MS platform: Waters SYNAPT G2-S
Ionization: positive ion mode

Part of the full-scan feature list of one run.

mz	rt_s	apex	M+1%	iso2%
207.102	222	2.2e3	-	-
416.265	222	8.9e2	-	-
189.092	222	3.1e2	-	-
239.139	223	3.4e3	-	-
134.097	223	3.3e3	-	-
263.139	223	1.6e3	-	-
307.115	223	6.4e2	-	-
309.167	223	5.4e2	-	-
321.168	223	4.8e2	-	-
457.202	223	2.9e2	-	-
176.107	224	2.2e3	-	-
249.146	224	2.2e3	-	-
319.105	224	2.0e3	-	-
148.112	224	1.8e3	-	-
173.133	224	7.0e2	-	-
137.096	224	4.4e2	-	-
179.144	224	3.9e2	-	-
253.144	225	5.9e3	-	-
181.086	225	5.9e3	-	-
195.138	225	5.7e3	-	-
217.122	225	4.9e3	-	-
308.121	225	4.5e3	-	-
118.050	225	4.2e3	-	-
133.101	225	3.3e3	-	-
193.123	225	3.3e3	-	-
135.081	225	3.1e3	-	-
267.121	225	2.3e3	-	-
159.117	225	2.3e3	-	-
189.128	225	2.2e3	-	-
309.110	225	1.9e3	-	-
323.183	225	1.8e3	-	-
151.112	225	1.7e3	-	-
195.100	225	1.7e3	-	-
207.138	225	1.6e3	-	-
107.086	225	1.2e3	-	-
297.168	225	8.6e2	-	-
131.086	225	8.0e2	-	-
309.132	225	7.6e2	-	-
163.076	225	6.8e2	-	-
121.101	225	6.3e2	-	-
118.066	225	6.2e2	-	-
193.086	225	6.1e2	-	-
161.133	225	5.9e2	-	-
314.134	225	5.8e2	-	-
123.081	225	5.5e2	-	-
137.060	225	5.4e2	-	-
299.055	226	4.8e3	-	-
210.111	226	2.2e3	-	-
273.111	226	1.4e3	-	-
311.144	226	1.2e3	-	-
226.075	226	1.2e3	-	-
286.107	226	8.3e2	-	-
147.080	226	6.9e2	-	-
418.279	226	4.7e2	-	-
205.122	226	4.3e2	-	-
398.184	226	3.0e2	-	-
209.118	228	5.8e3	-	-
411.163	228	2.1e3	-	-
291.120	228	1.1e3	-	-
191.144	228	1.1e3	-	-
267.139	228	3.7e2	-	-
331.081	229	2.7e3	-	-
163.112	229	9.9e2	-	-
125.096	230	4.8e3	-	-
220.136	230	3.0e3	-	-
143.107	230	1.7e3	-	-
156.066	230	9.0e2	-	-
459.220	230	6.9e2	-	-
351.017	231	7.4e2	-	-
215.143	231	6.7e2	-	-
278.136	231	6.5e2	-	-
238.144	231	6.1e2	-	-
167.070	232	4.2e3	-	-
121.065	232	3.7e3	-	-
249.147	232	2.6e3	-	-
291.157	232	2.2e3	-	-
251.165	232	1.7e3	-	-
233.153	232	1.7e3	-	-
343.223	232	1.1e3	-	-
194.118	232	4.7e2	-	-
265.143	233	3.6e3	-	-
247.133	233	3.5e3	21	-
219.138	233	1.6e3	-	-
262.106	233	1.3e3	-	-
229.122	233	8.0e2	-	-
477.101	233	7.0e2	-	-
201.127	233	6.6e2	-	-
197.117	233	5.6e2	-	-
165.091	233	4.2e2	-	-
263.128	234	3.5e3	18	-
293.136	234	2.7e3	-	-
376.269	234	2.4e3	-	-
266.140	234	2.2e3	-	-
370.223	234	1.7e3	-	-
139.075	234	1.3e3	-	-
306.131	234	1.1e3	-	-
398.254	234	1.0e3	-	-
265.105	234	8.4e2	-	-
416.264	235	2.5e3	-	-
516.249	235	1.9e3	27	-
582.217	235	1.5e3	-	-
217.123	235	1.3e3	-	-
245.117	235	1.3e3	-	-
344.244	235	1.2e3	-	-
323.183	235	7.1e2	-	-
177.164	235	6.5e2	-	-
289.119	235	4.3e2	-	-
453.208	235	3.4e2	-	-
237.112	235	3.0e2	-	-
538.230	236	8.0e2	-	-
371.205	236	3.3e2	-	-
411.200	236	3.3e2	-	-
272.064	236	3.2e2	-	-
395.163	237	1.1e3	-	-
357.088	237	1.1e3	-	-
357.213	237	5.0e2	-	-
277.142	238	8.2e2	-	-
385.184	238	5.8e2	-	-
187.148	238	4.5e2	-	-
249.147	239	2.2e3	-	-
371.167	239	8.2e2	-	-
137.060	239	8.2e2	-	-
458.172	239	4.9e2	-	-
164.107	241	2.7e3	-	-
799.170	241	4.5e2	-	-
279.158	241	3.8e2	-	-
166.087	242	1.8e3	-	-
295.152	242	1.6e3	-	-
248.089	242	1.5e3	-	-
371.204	242	6.8e2	-	-
116.976	242	3.6e2	-	-
392.228	244	5.6e3	-	-
413.156	244	4.4e3	-	-
177.128	244	2.9e3	-	-
224.128	244	2.7e3	-	-
107.086	244	1.7e3	-	-
121.102	244	1.3e3	-	-
149.133	244	1.3e3	-	-
347.156	244	1.2e3	-	-
295.187	244	9.5e2	-	-
159.117	244	7.5e2	-	-
153.128	244	5.4e2	-	-
339.179	244	5.0e2	-	-
419.166	244	4.5e2	-	-
223.169	245	2.8e3	-	-
149.098	245	1.8e3	-	-
241.180	245	1.7e3	-	-
457.204	245	1.7e3	-	-
265.143	245	1.6e3	-	-
258.170	245	1.1e3	-	-
137.096	245	1.0e3	-	-
463.086	245	9.8e2	-	-
309.168	245	9.6e2	-	-
280.095	245	9.2e2	-	-
151.076	245	8.0e2	-	-
368.207	245	8.0e2	-	-
426.175	245	7.0e2	-	-
205.159	245	6.9e2	-	-
311.182	245	6.8e2	-	-
131.087	245	6.3e2	-	-
181.086	245	4.9e2	-	-
165.128	245	4.0e2	-	-
165.055	246	2.2e3	-	-
347.113	246	1.8e3	-	-
267.121	246	1.7e3	22	-
165.092	246	1.5e3	-	-
207.065	246	1.5e3	-	-
280.151	246	1.0e3	-	-
223.095	246	7.6e2	-	-
253.141	246	7.4e2	-	-
132.081	246	7.2e2	-	-
297.167	246	7.0e2	-	-
239.059	246	5.9e2	-	-
181.123	246	5.3e2	-	-
178.086	246	4.3e2	-	-
169.122	246	3.4e2	-	-
270.170	248	1.2e3	-	-
252.160	248	9.8e2	-	-
459.092	248	8.3e2	-	-
292.154	248	4.8e2	-	-
261.112	249	2.1e3	-	-
485.118	249	2.1e3	-	-
309.087	249	2.0e3	-	-
243.102	249	1.7e3	-	-
460.216	249	7.5e2	-	-
215.108	249	3.6e2	-	-
231.077	250	2.3e3	-	-
229.122	250	2.0e3	-	-
177.164	250	1.2e3	-	-
411.198	250	8.2e2	-	-
322.125	250	8.0e2	-	-
221.116	250	3.9e2	-	-
273.075	250	3.4e2	-	-
203.144	250	3.3e2	-	-
308.147	251	5.6e3	-	-
325.150	251	5.0e3	20	-
220.169	251	9.8e2	-	-
381.236	251	7.8e2	-	-
147.117	251	6.4e2	-	-
267.158	251	4.9e2	-	-
